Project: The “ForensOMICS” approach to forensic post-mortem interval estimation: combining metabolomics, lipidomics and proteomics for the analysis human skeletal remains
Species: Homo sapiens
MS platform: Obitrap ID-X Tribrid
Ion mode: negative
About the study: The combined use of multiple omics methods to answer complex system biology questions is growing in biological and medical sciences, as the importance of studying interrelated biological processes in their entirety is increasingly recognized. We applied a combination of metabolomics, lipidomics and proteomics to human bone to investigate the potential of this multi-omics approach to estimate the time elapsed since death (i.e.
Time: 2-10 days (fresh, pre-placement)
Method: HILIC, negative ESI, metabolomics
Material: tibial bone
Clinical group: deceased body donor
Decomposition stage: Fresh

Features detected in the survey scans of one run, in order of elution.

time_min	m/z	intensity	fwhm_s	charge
8.97	1073.592	3.3e4	6	-
8.97	694.596	3.2e4	4	-
8.97	1181.564	3.1e4	4	1
8.98	1129.620	1.4e5	5	1
8.98	1123.603	1.4e5	6	1
8.98	909.637	1.3e5	5	1
8.98	942.646	1.1e5	5	1
8.98	1191.590	8.7e4	5	1
8.98	1051.603	8.0e4	6	1
8.98	972.657	7.7e4	12	-
8.98	1119.591	6.1e4	4	1
8.98	1189.946	4.3e4	6	1
8.98	1005.603	3.9e4	5	1
8.98	829.632	3.6e4	3	-
8.98	1039.640	3.5e4	5	1
8.98	905.600	3.5e4	10	-
8.98	1045.586	3.4e4	5	-
8.98	1187.577	3.4e4	5	-
8.98	1117.585	3.2e4	4	-
8.98	977.598	3.1e4	6	1
8.99	971.650	7.2e4	6	-
8.99	941.632	6.7e4	6	-
8.99	1010.633	5.3e4	7	1
8.99	840.654	4.9e4	5	-
8.99	666.558	4.4e4	4	1
8.99	1009.617	3.5e4	5	-
8.99	811.495	3.0e4	11	-
9.00	864.817	7.3e4	4	-
9.00	421.297	7.1e4	24	-
9.00	865.832	3.8e4	4	-
9.00	690.390	2.9e4	24	-
9.01	870.664	7.8e4	8	-
9.01	963.749	4.0e4	14	-
9.01	937.731	2.9e4	7	-
9.03	600.374	7.4e4	31	-
9.03	765.622	7.2e4	4	1
9.03	973.590	2.9e4	7	-
9.04	883.620	8.5e4	5	1
9.04	1166.773	4.5e4	4	1
9.04	979.590	3.9e4	7	1
9.04	871.669	3.7e4	6	-
9.04	1026.592	3.6e4	5	-
9.04	680.580	3.1e4	10	-
9.05	945.639	5.6e4	7	1
9.05	1093.575	4.8e4	6	-
9.05	625.260	2.9e4	22	-
9.06	957.602	1.1e5	6	1
9.06	1097.588	9.1e4	6	1
9.06	838.474	3.8e4	5	-
9.06	824.922	3.7e4	5	-
9.06	733.550	3.1e4	10	-
9.07	791.638	1.1e5	4	1
9.07	1103.605	8.7e4	6	1
9.07	1171.593	5.5e4	5	1
9.07	1165.574	4.7e4	7	1
9.08	726.623	1.0e5	5	-
9.08	1025.589	6.1e4	6	-
9.08	859.629	3.1e4	2	-
9.11	700.608	7.1e4	4	1
9.12	925.728	6.5e4	5	-
9.12	743.609	5.8e4	3	-
9.13	629.489	8.5e4	5	1
9.14	941.720	9.6e4	7	1
9.14	529.460	8.4e4	5	1
9.14	1019.735	8.1e4	6	1
9.14	661.398	2.9e4	15	-
9.15	682.524	1.1e5	6	-
9.15	639.518	7.9e4	6	1
9.15	692.617	4.7e4	5	1
9.16	765.622	3.8e4	4	-
9.16	717.565	3.1e4	10	-
9.16	625.448	2.9e4	11	-
9.17	831.610	4.9e4	4	1
9.17	832.450	4.8e4	28	1
9.17	658.507	4.5e4	5	-
9.17	1035.725	4.3e4	11	-
9.17	979.673	3.1e4	24	1
9.18	445.258	1.4e5	13	1
9.18	791.638	1.2e5	6	1
9.18	1015.740	9.4e4	34	-
9.18	937.626	6.8e4	7	1
9.18	857.627	6.1e4	4	-
9.18	626.570	5.9e4	5	-
9.18	858.631	5.7e4	4	1
9.18	719.566	5.4e4	35	-
9.18	777.589	4.2e4	9	-
9.18	895.579	4.0e4	12	-
9.18	377.243	3.5e4	119	-
9.18	817.653	3.3e4	9	-
9.18	1059.824	3.0e4	15	-
9.18	726.475	3.0e4	10	1
9.18	1101.873	2.9e4	19	1
9.19	451.309	1.3e5	112	-
9.19	950.734	7.5e4	19	-
9.19	727.626	6.5e4	5	-
9.19	708.544	6.2e4	5	-
9.19	990.645	6.0e4	6	1
9.19	726.385	5.5e4	23	-
9.19	956.647	5.3e4	9	-
9.19	359.261	4.9e4	10	-
9.19	714.415	4.1e4	28	-
9.19	963.705	3.9e4	11	-
9.19	716.594	3.9e4	7	-
9.19	406.305	2.9e4	34	-
9.20	696.612	1.1e5	5	1
9.20	939.675	6.5e4	4	1
9.20	1058.632	3.3e4	5	-
9.21	1036.745	8.1e4	6	1
9.22	849.656	5.9e4	5	-
9.23	997.731	1.1e5	23	1
9.23	989.644	4.6e4	6	-
9.23	596.560	4.5e4	5	1
9.23	686.583	4.4e4	4	-
9.23	1041.756	3.5e4	19	-
9.23	370.159	3.1e4	42	-
9.23	917.647	3.0e4	4	-
9.23	464.876	2.8e4	8	-
9.24	1061.743	4.3e4	13	-
9.24	926.734	4.1e4	5	-
9.24	648.592	4.0e4	4	-
9.24	985.731	3.0e4	10	-
9.24	1064.652	2.9e4	4	-
9.25	1004.721	1.4e5	5	1
9.25	964.629	7.0e4	5	1
9.25	970.740	3.8e4	8	-
9.25	996.767	3.2e4	11	-
9.25	515.895	3.1e4	31	-
9.26	996.664	4.8e4	5	1
9.26	850.659	3.7e4	5	1
9.26	1072.710	3.5e4	3	1
9.26	789.474	3.3e4	32	-
9.26	886.611	2.9e4	3	-
9.27	780.565	8.8e4	18	-
9.27	970.649	4.3e4	6	-
9.27	943.721	4.2e4	12	-
9.27	954.757	3.3e4	4	-
9.27	447.907	2.9e4	32	-
9.28	754.548	1.4e5	28	-
9.28	612.547	1.3e5	5	1
9.28	779.566	1.0e5	3	-
9.28	965.723	8.7e4	19	1
9.28	973.662	6.2e4	14	-
9.28	511.174	6.0e4	34	-
9.28	675.388	5.7e4	31	-
9.28	930.612	5.3e4	5	-
9.28	919.597	5.3e4	8	-
9.28	606.321	5.3e4	5	-
9.28	877.551	5.3e4	7	-
9.28	673.392	5.2e4	26	-
9.28	1032.618	5.0e4	5	-
9.28	763.457	4.7e4	24	-
9.28	674.490	4.3e4	5	-
9.28	963.629	4.2e4	4	-
9.28	736.553	3.8e4	5	-
9.28	1037.633	3.4e4	4	-
9.28	988.708	3.4e4	12	-
9.28	883.598	3.4e4	19	-
9.28	773.647	3.4e4	4	-
9.28	782.568	3.2e4	11	-
9.28	631.345	3.0e4	33	-
9.28	376.902	2.9e4	28	-
9.28	532.864	2.9e4	10	-
9.28	469.127	2.9e4	13	-
9.29	1045.750	1.1e5	7	1
9.29	677.582	9.6e4	5	-
9.29	840.470	4.6e4	41	-
9.29	394.890	3.0e4	32	-
9.30	991.739	9.3e4	18	1
9.30	969.646	7.0e4	5	-
9.30	672.491	4.7e4	3	-
9.30	640.623	4.3e4	6	1
9.30	1113.737	3.3e4	13	-
9.31	873.694	6.5e4	12	-
9.31	802.584	6.0e4	22	-
9.31	748.560	4.1e4	6	-
9.32	726.520	6.7e4	5	1
9.32	650.367	4.7e4	16	-
9.32	700.606	3.7e4	7	-
9.32	704.548	3.7e4	3	-
9.32	721.410	3.6e4	16	-
9.33	826.579	6.5e4	5	1
9.33	877.699	5.8e4	3	-
9.33	724.523	5.8e4	5	-
9.33	592.564	5.4e4	4	-
9.33	820.559	5.4e4	4	1
9.33	464.877	3.6e4	20	-
9.34	644.595	6.5e4	5	1
9.34	784.610	5.7e4	6	-
9.34	756.580	5.1e4	5	1
9.34	938.779	3.4e4	6	-
9.34	749.566	3.0e4	9	-
9.36	703.596	8.7e4	5	1
9.36	1017.754	7.8e4	21	-
9.36	903.630	6.9e4	5	1
9.36	1043.616	6.6e4	5	1
9.36	1050.636	5.5e4	5	-
9.36	670.597	5.3e4	5	-
9.36	786.651	5.1e4	4	-
9.36	1111.603	4.5e4	5	1
9.36	1179.590	3.1e4	5	1
